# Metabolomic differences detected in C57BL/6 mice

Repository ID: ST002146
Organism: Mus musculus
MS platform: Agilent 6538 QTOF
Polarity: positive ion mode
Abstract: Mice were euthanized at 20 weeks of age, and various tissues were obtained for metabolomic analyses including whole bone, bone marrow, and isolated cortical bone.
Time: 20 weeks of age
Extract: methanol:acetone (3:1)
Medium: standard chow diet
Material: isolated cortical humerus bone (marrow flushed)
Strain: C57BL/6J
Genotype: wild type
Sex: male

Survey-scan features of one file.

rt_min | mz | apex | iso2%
23.27 | 990.789 | 1.5e3 | -
23.27 | 684.795 | 1.4e3 | -
23.30 | 472.898 | 6.2e3 | -
23.30 | 305.148 | 5.0e3 | -
23.30 | 744.839 | 4.5e3 | -
23.30 | 964.773 | 3.4e3 | -
23.30 | 437.190 | 2.9e3 | -
23.30 | 490.861 | 2.0e3 | -
23.30 | 922.801 | 1.8e3 | -
23.32 | 938.769 | 2.3e3 | -
23.32 | 530.847 | 1.8e3 | -
23.32 | 718.835 | 1.7e3 | -
23.32 | 1074.745 | 1.6e3 | -
23.32 | 872.821 | 1.6e3 | -
23.34 | 404.905 | 6.5e3 | -
23.34 | 760.812 | 6.5e3 | -
23.34 | 896.785 | 3.8e3 | -
23.34 | 880.817 | 2.5e3 | -
23.34 | 1016.790 | 2.1e3 | -
23.34 | 215.119 | 1.8e3 | -
23.34 | 718.845 | 1.8e3 | -
23.34 | 1236.721 | 1.5e3 | -
23.34 | 1314.731 | 1.4e3 | -
23.34 | 912.771 | 1.4e3 | -
23.36 | 200.950 | 9.4e3 | -
23.36 | 1110.775 | 3.0e3 | -
23.36 | 1100.750 | 2.4e3 | -
23.36 | 600.877 | 1.6e3 | -
23.39 | 838.824 | 9.2e3 | -
23.39 | 540.878 | 7.5e3 | -
23.39 | 610.910 | 2.5e3 | -
23.39 | 1178.759 | 2.2e3 | -
23.39 | 190.039 | 1.6e3 | -
23.41 | 227.950 | 4.9e3 | -
23.41 | 948.803 | 2.0e3 | -
23.41 | 703.855 | 1.9e3 | -
23.41 | 804.838 | 1.6e3 | -
23.43 | 556.848 | 5.4e3 | -
23.43 | 437.183 | 3.1e3 | -
23.43 | 812.830 | 2.5e3 | -
23.43 | 178.154 | 2.1e3 | -
23.43 | 1168.731 | 1.9e3 | -
23.43 | 1246.747 | 1.7e3 | -
23.43 | 966.773 | 1.5e3 | -
23.43 | 557.866 | 1.5e3 | -
23.46 | 1032.761 | 2.3e3 | -
23.46 | 163.125 | 1.6e3 | -
23.46 | 771.845 | 1.6e3 | -
23.48 | 802.797 | 1.8e3 | -
23.50 | 176.062 | 6.1e3 | -
23.50 | 404.912 | 4.9e3 | -
23.50 | 1042.786 | 3.2e3 | -
23.50 | 839.830 | 2.1e3 | -
23.52 | 282.271 | 1.9e3 | -
23.52 | 736.849 | 1.7e3 | -
23.52 | 434.939 | 1.5e3 | -
23.55 | 369.252 | 2.0e3 | -
23.55 | 635.874 | 1.7e3 | -
23.57 | 200.950 | 9.3e3 | -
23.57 | 213.144 | 2.7e3 | -
23.57 | 269.991 | 2.3e3 | -
23.59 | 828.802 | 5.0e3 | 42
23.59 | 231.058 | 2.0e3 | -
23.59 | 315.187 | 1.7e3 | -
23.59 | 462.862 | 1.6e3 | -
23.61 | 420.882 | 5.6e3 | -
23.61 | 666.822 | 2.4e3 | -
23.61 | 598.833 | 2.3e3 | -
23.61 | 431.913 | 2.0e3 | -
23.64 | 938.761 | 1.8e3 | -
23.64 | 354.892 | 1.7e3 | -
23.64 | 215.139 | 1.4e3 | -
23.66 | 139.117 | 4.7e3 | -
23.66 | 106.952 | 2.0e3 | -
23.66 | 337.097 | 1.8e3 | -
23.68 | 437.190 | 3.0e3 | -
23.68 | 528.902 | 1.6e3 | -
23.68 | 252.965 | 1.5e3 | -
23.71 | 744.848 | 3.4e3 | -
23.71 | 269.985 | 2.7e3 | -
23.71 | 567.882 | 1.7e3 | -
23.71 | 203.061 | 1.6e3 | -
23.73 | 200.945 | 6.7e3 | -
23.73 | 116.106 | 2.5e3 | -
23.73 | 174.143 | 1.5e3 | -
23.73 | 703.855 | 1.4e3 | -
23.75 | 336.925 | 4.6e3 | -
23.75 | 282.277 | 1.9e3 | -
23.75 | 453.157 | 1.6e3 | -
23.77 | 355.141 | 1.7e3 | -
23.77 | 413.261 | 1.6e3 | -
23.77 | 163.125 | 1.5e3 | -
23.80 | 311.002 | 2.0e3 | -
23.82 | 268.257 | 2.1e3 | -
23.84 | 315.187 | 1.6e3 | -
23.84 | 228.949 | 1.4e3 | -
23.89 | 176.062 | 7.3e3 | -
23.89 | 651.864 | 2.0e3 | -
23.91 | 610.902 | 1.5e3 | -
23.93 | 336.918 | 4.2e3 | -
